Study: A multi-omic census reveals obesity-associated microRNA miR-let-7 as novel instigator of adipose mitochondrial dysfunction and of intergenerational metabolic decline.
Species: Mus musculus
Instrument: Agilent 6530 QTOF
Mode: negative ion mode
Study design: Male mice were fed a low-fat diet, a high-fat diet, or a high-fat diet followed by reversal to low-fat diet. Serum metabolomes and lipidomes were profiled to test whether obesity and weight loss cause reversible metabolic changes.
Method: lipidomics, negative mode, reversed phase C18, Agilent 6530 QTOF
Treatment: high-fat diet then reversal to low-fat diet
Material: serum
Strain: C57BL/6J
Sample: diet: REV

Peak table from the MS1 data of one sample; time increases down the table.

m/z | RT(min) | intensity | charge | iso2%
865.018 | 11.36 | 1.2e3 | - | -
622.004 | 11.36 | 1.2e3 | - | -
489.282 | 11.37 | 1.4e3 | - | -
663.025 | 11.37 | 1.3e3 | - | -
467.005 | 11.37 | 1.1e3 | - | -
854.993 | 11.37 | 1.1e3 | - | -
225.021 | 11.38 | 1.9e3 | - | -
642.994 | 11.38 | 1.9e3 | - | -
930.979 | 11.38 | 1.1e3 | - | -
198.029 | 11.38 | 1.1e3 | - | -
299.143 | 11.39 | 1.6e3 | - | -
302.998 | 11.40 | 1.2e3 | - | -
203.030 | 11.41 | 1.8e3 | - | -
285.021 | 11.41 | 1.1e3 | - | -
297.083 | 11.42 | 1.6e3 | - | -
949.007 | 11.42 | 1.3e3 | - | -
854.999 | 11.43 | 1.3e3 | - | -
464.135 | 11.43 | 1.2e3 | - | -
997.005 | 11.43 | 1.1e3 | - | -
520.962 | 11.44 | 2.1e3 | - | -
253.031 | 11.44 | 2.0e3 | - | -
499.035 | 11.44 | 1.9e3 | - | -
529.019 | 11.44 | 1.7e3 | - | -
693.006 | 11.44 | 1.1e3 | - | -
226.979 | 11.45 | 1.2e3 | - | -
379.087 | 11.45 | 1.1e3 | - | -
202.028 | 11.46 | 1.2e3 | - | -
113.070 | 11.47 | 2.7e3 | - | -
383.176 | 11.47 | 1.7e3 | - | -
487.307 | 11.47 | 1.5e3 | - | -
340.125 | 11.47 | 1.3e3 | - | -
271.086 | 11.47 | 1.3e3 | - | -
161.043 | 11.47 | 1.2e3 | - | -
303.002 | 11.47 | 1.1e3 | - | -
375.177 | 11.48 | 1.7e3 | - | -
511.016 | 11.48 | 1.6e3 | - | -
171.095 | 11.48 | 1.3e3 | - | -
294.179 | 11.48 | 1.2e3 | - | -
269.245 | 11.48 | 1.1e3 | - | -
241.093 | 11.48 | 1.1e3 | - | -
403.118 | 11.48 | 1.3e3 | - | -
489.291 | 11.48 | 1.1e3 | - | -
1080.979 | 11.48 | 1.1e3 | - | -
261.134 | 11.49 | 1.3e3 | - | -
948.992 | 11.49 | 1.2e3 | - | -
241.216 | 11.49 | 1.1e3 | - | -
160.056 | 11.49 | 1.1e3 | - | -
307.999 | 11.50 | 1.3e3 | - | -
142.115 | 11.50 | 1.3e3 | - | -
269.241 | 11.50 | 1.2e3 | - | -
102.933 | 11.50 | 1.2e3 | - | -
101.019 | 11.51 | 1.8e3 | - | -
441.252 | 11.51 | 1.3e3 | - | -
274.961 | 11.51 | 1.2e3 | - | -
203.098 | 11.51 | 1.1e3 | - | -
449.003 | 11.52 | 1.9e3 | - | -
663.026 | 11.52 | 1.3e3 | - | -
233.030 | 11.53 | 1.5e3 | - | -
139.006 | 11.53 | 1.4e3 | - | -
217.122 | 11.53 | 2.3e3 | - | -
209.006 | 11.53 | 1.9e3 | - | -
381.227 | 11.53 | 1.3e3 | - | -
464.137 | 11.53 | 1.2e3 | - | -
302.999 | 11.53 | 1.2e3 | - | -
766.982 | 11.54 | 1.6e3 | - | -
225.022 | 11.55 | 1.7e3 | - | -
337.223 | 11.55 | 1.3e3 | - | -
1043.039 | 11.56 | 1.2e3 | - | -
422.993 | 11.56 | 1.1e3 | - | -
359.186 | 11.56 | 1.1e3 | - | -
390.002 | 11.57 | 1.9e3 | - | -
288.013 | 11.58 | 2.8e3 | - | -
389.027 | 11.58 | 2.1e3 | - | -
663.032 | 11.58 | 1.5e3 | - | -
635.031 | 11.58 | 1.4e3 | - | -
238.998 | 11.58 | 1.4e3 | - | -
308.000 | 11.58 | 1.4e3 | - | -
284.267 | 11.58 | 1.2e3 | - | -
635.025 | 11.60 | 1.3e3 | - | -
440.995 | 11.61 | 1.7e3 | - | -
531.005 | 11.61 | 1.7e3 | - | -
865.026 | 11.62 | 1.3e3 | - | -
643.218 | 11.62 | 1.1e3 | - | -
159.076 | 11.62 | 2.4e3 | - | -
341.109 | 11.62 | 2.1e3 | - | -
233.032 | 11.62 | 1.2e3 | - | -
1031.000 | 11.62 | 1.1e3 | - | -
799.031 | 11.63 | 1.1e3 | - | -
529.014 | 11.64 | 1.7e3 | - | -
100.998 | 11.65 | 2.2e3 | - | -
309.173 | 11.65 | 2.0e3 | - | -
423.134 | 11.65 | 1.6e3 | - | -
554.005 | 11.65 | 1.4e3 | - | -
192.959 | 11.65 | 1.3e3 | - | -
469.203 | 11.66 | 1.8e3 | - | -
504.998 | 11.67 | 2.4e3 | - | -
276.993 | 11.67 | 2.2e3 | - | -
449.009 | 11.67 | 1.8e3 | - | -
356.966 | 11.67 | 1.7e3 | - | -
482.150 | 11.67 | 1.6e3 | - | -
551.210 | 11.67 | 1.5e3 | - | -
768.997 | 11.67 | 1.4e3 | - | -
454.117 | 11.67 | 1.1e3 | - | -
958.971 | 11.67 | 1.3e3 | - | -
274.961 | 11.67 | 1.3e3 | - | -
271.085 | 11.67 | 1.2e3 | - | -
261.135 | 11.67 | 1.1e3 | - | -
447.020 | 11.68 | 2.7e3 | - | -
520.967 | 11.68 | 2.1e3 | - | -
155.029 | 11.68 | 1.5e3 | - | -
202.031 | 11.68 | 1.3e3 | - | -
711.014 | 11.69 | 1.2e3 | - | -
198.975 | 11.70 | 1.9e3 | - | -
888.995 | 11.70 | 1.1e3 | - | -
469.276 | 11.71 | 1.2e3 | - | -
381.225 | 11.72 | 1.1e3 | - | -
225.995 | 11.72 | 1.6e3 | - | -
693.013 | 11.72 | 1.2e3 | - | -
197.962 | 11.73 | 1.2e3 | - | -
113.070 | 11.74 | 2.8e3 | - | -
611.013 | 11.74 | 1.5e3 | - | -
793.007 | 11.74 | 1.2e3 | - | -
195.081 | 11.74 | 1.1e3 | - | -
101.019 | 11.75 | 1.8e3 | - | -
155.005 | 11.76 | 3.0e3 | - | -
421.154 | 11.76 | 1.8e3 | - | -
687.003 | 11.76 | 1.6e3 | - | -
423.129 | 11.76 | 1.4e3 | - | -
403.118 | 11.76 | 1.3e3 | - | -
827.002 | 11.76 | 1.2e3 | - | -
155.000 | 11.77 | 2.6e3 | - | -
170.007 | 11.77 | 1.1e3 | - | -
384.934 | 11.77 | 1.1e3 | - | -
447.026 | 11.77 | 2.5e3 | - | -
225.023 | 11.77 | 2.0e3 | - | -
465.014 | 11.77 | 1.5e3 | - | -
711.013 | 11.77 | 1.2e3 | - | -
226.984 | 11.77 | 1.1e3 | - | -
693.005 | 11.78 | 1.3e3 | - | -
197.961 | 11.78 | 1.1e3 | - | -
447.020 | 11.79 | 2.7e3 | - | -
469.201 | 11.79 | 1.9e3 | - | -
422.994 | 11.79 | 1.3e3 | - | -
303.002 | 11.79 | 1.2e3 | - | -
636.014 | 11.79 | 1.2e3 | - | -
269.244 | 11.79 | 1.2e3 | - | -
307.027 | 11.80 | 2.4e3 | - | -
663.033 | 11.80 | 1.5e3 | - | -
341.108 | 11.81 | 1.7e3 | - | -
745.024 | 11.81 | 1.5e3 | - | -
240.979 | 11.82 | 1.9e3 | - | -
301.008 | 11.82 | 1.6e3 | - | -
146.971 | 11.82 | 1.3e3 | - | -
529.015 | 11.82 | 1.8e3 | - | -
472.011 | 11.82 | 1.6e3 | - | -
611.012 | 11.82 | 1.5e3 | - | -
489.287 | 11.82 | 1.3e3 | - | -
271.086 | 11.82 | 1.2e3 | - | -
456.022 | 11.82 | 1.1e3 | - | -
139.008 | 11.83 | 1.2e3 | - | -
448.033 | 11.83 | 1.1e3 | - | -
650.992 | 11.84 | 1.2e3 | - | -
895.011 | 11.84 | 1.1e3 | - | -
440.997 | 11.85 | 1.9e3 | - | -
253.033 | 11.85 | 1.8e3 | - | -
359.185 | 11.85 | 1.1e3 | - | -
297.081 | 11.86 | 1.5e3 | - | -
711.016 | 11.86 | 1.3e3 | - | -
150.998 | 11.87 | 1.4e3 | - | -
958.982 | 11.87 | 1.2e3 | - | -
100.998 | 11.87 | 2.2e3 | - | -
520.964 | 11.87 | 2.1e3 | - | -
221.001 | 11.87 | 1.6e3 | - | -
233.029 | 11.87 | 1.5e3 | - | -
464.133 | 11.87 | 1.3e3 | - | -
415.302 | 11.87 | 1.1e3 | - | -
520.909 | 11.88 | 3.2e3 | - | -
792.858 | 11.88 | 2.5e3 | - | -
656.887 | 11.88 | 2.2e3 | - | -
217.122 | 11.88 | 2.2e3 | - | -
384.933 | 11.88 | 2.1e3 | - | -
471.029 | 11.88 | 1.9e3 | - | -
1079.982 | 11.88 | 1.8e3 | - | -
928.835 | 11.88 | 1.6e3 | - | -
353.208 | 11.88 | 1.4e3 | - | -
1648.990 | 11.88 | 1.3e3 | - | -
1062.009 | 11.88 | 1.3e3 | - | -
142.115 | 11.89 | 1.4e3 | - | -
629.018 | 11.90 | 1.3e3 | - | -
146.971 | 11.91 | 1.2e3 | - | -
156.028 | 11.91 | 1.2e3 | - | -
814.992 | 11.91 | 1.2e3 | - | -
693.010 | 11.92 | 1.3e3 | - | -
170.009 | 11.92 | 1.2e3 | - | -
365.029 | 11.94 | 2.7e3 | - | -
197.961 | 11.94 | 1.4e3 | - | -
726.977 | 11.94 | 1.2e3 | - | -
358.996 | 11.95 | 2.1e3 | - | -
340.126 | 11.95 | 1.2e3 | - | -
253.031 | 11.96 | 2.1e3 | - | -
203.028 | 11.96 | 1.5e3 | - | -
325.181 | 11.96 | 1.4e3 | - | -
483.136 | 11.96 | 1.2e3 | - | -
269.244 | 11.96 | 1.1e3 | - | -
529.017 | 11.96 | 1.9e3 | - | -
663.032 | 11.96 | 1.5e3 | - | -
198.975 | 11.97 | 2.0e3 | - | -
219.004 | 11.97 | 1.2e3 | - | -
612.313 | 11.97 | 1.1e3 | - | -
867.009 | 11.98 | 2.4e3 | - | -
181.069 | 11.98 | 1.3e3 | - | -
421.152 | 11.98 | 1.3e3 | - | -
463.185 | 11.98 | 1.2e3 | - | -
480.979 | 11.98 | 1.1e3 | - | -
288.013 | 12.01 | 2.9e3 | - | -
857.008 | 12.01 | 1.1e3 | - | -
319.227 | 12.02 | 1.5e3 | - | -
337.232 | 12.02 | 1.3e3 | - | -
353.202 | 12.02 | 1.2e3 | - | -
202.033 | 12.02 | 1.1e3 | - | -
113.071 | 12.03 | 3.0e3 | - | -
949.006 | 12.04 | 1.4e3 | - | -
146.969 | 12.04 | 1.2e3 | - | -
219.008 | 12.04 | 1.2e3 | - | -
693.020 | 12.05 | 1.2e3 | - | -
101.003 | 12.06 | 2.2e3 | - | -
225.024 | 12.06 | 2.0e3 | - | -
301.005 | 12.06 | 1.3e3 | - | -
657.016 | 12.06 | 1.3e3 | - | -
422.990 | 12.06 | 1.2e3 | - | -
447.024 | 12.06 | 2.9e3 | - | -
472.005 | 12.06 | 1.9e3 | - | -
299.142 | 12.06 | 1.4e3 | - | -
827.007 | 12.06 | 1.2e3 | - | -
353.207 | 12.07 | 1.4e3 | - | -
777.015 | 12.07 | 1.3e3 | - | -
504.132 | 12.07 | 1.2e3 | - | -
806.994 | 12.08 | 1.9e3 | - | -
274.962 | 12.08 | 1.2e3 | - | -
241.217 | 12.08 | 1.2e3 | - | -
627.212 | 12.08 | 1.1e3 | - | -
622.004 | 12.08 | 1.1e3 | - | -
745.025 | 12.09 | 1.6e3 | - | -
373.202 | 12.09 | 1.2e3 | - | -
421.154 | 12.10 | 1.4e3 | - | -
605.001 | 12.11 | 1.7e3 | - | -
382.133 | 12.11 | 1.4e3 | - | -
383.012 | 12.11 | 1.2e3 | - | -
581.036 | 12.11 | 2.0e3 | - | -
449.011 | 12.11 | 1.7e3 | - | -
611.008 | 12.11 | 1.6e3 | - | -
423.124 | 12.11 | 1.4e3 | - | -
365.028 | 12.12 | 2.8e3 | - | -
198.975 | 12.12 | 2.3e3 | - | -
422.995 | 12.12 | 1.3e3 | - | -
220.999 | 12.13 | 1.9e3 | - | -
179.059 | 12.13 | 1.5e3 | - | -
353.204 | 12.13 | 1.4e3 | - | -
155.001 | 12.14 | 2.9e3 | - | -
155.028 | 12.14 | 1.9e3 | - | -
174.002 | 12.14 | 1.6e3 | - | -
271.086 | 12.14 | 1.5e3 | - | -
225.998 | 12.14 | 1.4e3 | - | -
650.996 | 12.14 | 1.2e3 | - | -
529.016 | 12.15 | 1.9e3 | - | -
440.996 | 12.15 | 1.7e3 | - | -
704.007 | 12.15 | 1.3e3 | - | -
151.001 | 12.15 | 1.2e3 | - | -
635.033 | 12.16 | 1.6e3 | - | -
146.973 | 12.16 | 1.4e3 | - | -
358.998 | 12.17 | 1.6e3 | - | -
226.980 | 12.17 | 1.5e3 | - | -
276.992 | 12.18 | 2.4e3 | - | -
233.027 | 12.19 | 1.3e3 | - | -
693.007 | 12.20 | 1.7e3 | - | -
1031.003 | 12.20 | 1.2e3 | - | -
531.009 | 12.20 | 1.7e3 | - | -
301.006 | 12.20 | 1.4e3 | - | -
337.230 | 12.20 | 1.3e3 | - | -
363.135 | 12.21 | 1.1e3 | - | -
423.131 | 12.22 | 1.3e3 | - | -
827.020 | 12.22 | 1.1e3 | - | -
309.173 | 12.23 | 2.0e3 | - | -
352.212 | 12.23 | 1.6e3 | - | -
238.998 | 12.23 | 1.4e3 | - | -
155.000 | 12.24 | 2.9e3 | - | -
650.989 | 12.24 | 1.2e3 | - | -
921.023 | 12.24 | 1.2e3 | - | -
138.020 | 12.25 | 1.3e3 | - | -
102.932 | 12.25 | 1.2e3 | - | -
337.225 | 12.25 | 1.2e3 | - | -
469.204 | 12.25 | 2.1e3 | - | -
225.998 | 12.26 | 1.3e3 | - | -
1018.997 | 12.26 | 1.2e3 | - | -
814.992 | 12.26 | 1.2e3 | - | -
1080.983 | 12.27 | 1.2e3 | - | -
283.030 | 12.28 | 3.2e3 | - | -
159.076 | 12.28 | 2.4e3 | - | -
745.016 | 12.28 | 1.3e3 | - | -
1060.996 | 12.28 | 1.1e3 | - | -
282.251 | 12.29 | 1.7e3 | - | -
777.013 | 12.29 | 1.6e3 | - | -
547.016 | 12.29 | 1.5e3 | - | -
299.141 | 12.29 | 1.4e3 | - | -
301.008 | 12.29 | 1.4e3 | - | -
739.016 | 12.29 | 1.1e3 | - | -
440.997 | 12.30 | 2.2e3 | - | -
687.004 | 12.30 | 1.6e3 | - | -
150.998 | 12.30 | 1.2e3 | - | -
240.978 | 12.31 | 2.3e3 | - | -
101.018 | 12.31 | 1.9e3 | - | -
359.185 | 12.31 | 1.1e3 | - | -
234.975 | 12.31 | 1.1e3 | - | -
520.907 | 12.32 | 1.1e3 | - | -
203.030 | 12.33 | 1.8e3 | - | -
381.162 | 12.33 | 1.3e3 | - | -
611.010 | 12.34 | 1.8e3 | - | -
551.217 | 12.34 | 1.8e3 | - | -
529.007 | 12.34 | 1.7e3 | - | -
1125.041 | 12.34 | 1.2e3 | - | -
650.999 | 12.34 | 1.1e3 | - | -
233.030 | 12.35 | 1.3e3 | - | -
481.166 | 12.35 | 1.2e3 | - | -
769.004 | 12.35 | 1.4e3 | - | -
219.005 | 12.35 | 1.2e3 | - | -
225.021 | 12.36 | 2.0e3 | - | -
270.091 | 12.36 | 1.3e3 | - | -
464.131 | 12.36 | 1.3e3 | - | -
489.291 | 12.36 | 1.2e3 | - | -
340.123 | 12.36 | 1.2e3 | - | -
396.988 | 12.36 | 1.1e3 | - | -
113.072 | 12.37 | 3.0e3 | - | -
958.976 | 12.37 | 1.4e3 | - | -
1054.980 | 12.37 | 1.2e3 | - | -
299.145 | 12.38 | 1.4e3 | - | -
146.968 | 12.38 | 1.3e3 | - | -
241.096 | 12.38 | 1.2e3 | - | -
192.959 | 12.38 | 1.2e3 | - | -
341.109 | 12.39 | 1.9e3 | - | -
212.099 | 12.39 | 1.4e3 | - | -
319.229 | 12.40 | 1.5e3 | - | -
139.005 | 12.40 | 1.3e3 | - | -
403.117 | 12.40 | 1.2e3 | - | -
217.122 | 12.40 | 2.1e3 | - | -
225.994 | 12.40 | 1.9e3 | - | -
686.997 | 12.40 | 1.6e3 | - | -
337.228 | 12.40 | 1.2e3 | - | -
512.356 | 12.40 | 1.2e3 | - | -
288.013 | 12.41 | 3.1e3 | - | -
203.102 | 12.41 | 1.1e3 | - | -
472.006 | 12.42 | 2.2e3 | - | -
657.017 | 12.42 | 1.1e3 | - | -
663.033 | 12.43 | 1.8e3 | - | -
309.174 | 12.43 | 1.5e3 | - | -
174.004 | 12.43 | 1.2e3 | - | -
531.007 | 12.44 | 1.7e3 | - | -
799.032 | 12.44 | 1.2e3 | - | -
365.029 | 12.45 | 2.6e3 | 1 | -
560.990 | 12.46 | 1.6e3 | - | -
464.136 | 12.46 | 1.3e3 | - | -
195.084 | 12.47 | 1.1e3 | - | -
650.994 | 12.47 | 1.1e3 | - | -
469.197 | 12.49 | 2.2e3 | - | -
745.028 | 12.49 | 1.5e3 | - | -
978.994 | 12.49 | 1.1e3 | - | -
827.012 | 12.49 | 1.1e3 | - | -
449.015 | 12.49 | 1.6e3 | - | -
286.184 | 12.49 | 1.2e3 | - | -
538.025 | 12.49 | 1.1e3 | - | -
101.018 | 12.50 | 1.8e3 | - | -
217.162 | 12.50 | 1.1e3 | - | -
422.991 | 12.51 | 1.2e3 | - | -
605.005 | 12.52 | 1.6e3 | - | -
238.996 | 12.52 | 1.4e3 | - | -
373.201 | 12.52 | 1.2e3 | - | -
181.060 | 12.52 | 1.1e3 | - | -
155.027 | 12.53 | 1.8e3 | - | -
169.065 | 12.53 | 1.5e3 | - | -
895.009 | 12.53 | 1.3e3 | - | -
155.000 | 12.54 | 2.9e3 | - | -
253.034 | 12.54 | 2.1e3 | - | -
381.167 | 12.54 | 1.2e3 | - | -
217.122 | 12.54 | 1.9e3 | - | -
792.858 | 12.54 | 1.5e3 | - | -
241.093 | 12.54 | 1.2e3 | - | -
288.995 | 12.54 | 1.2e3 | - | -
520.908 | 12.54 | 1.2e3 | - | -
202.030 | 12.54 | 1.2e3 | - | -
225.021 | 12.55 | 2.0e3 | - | -
146.971 | 12.55 | 1.4e3 | - | -
1094.986 | 12.55 | 1.2e3 | - | -
155.003 | 12.56 | 2.8e3 | - | -
499.037 | 12.56 | 2.4e3 | - | -
560.993 | 12.56 | 1.4e3 | - | -
396.984 | 12.56 | 1.1e3 | - | -
447.022 | 12.57 | 3.0e3 | - | -
374.994 | 12.57 | 2.0e3 | - | -
859.012 | 12.57 | 1.2e3 | - | -
711.022 | 12.57 | 1.2e3 | - | -
793.020 | 12.57 | 1.2e3 | - | -
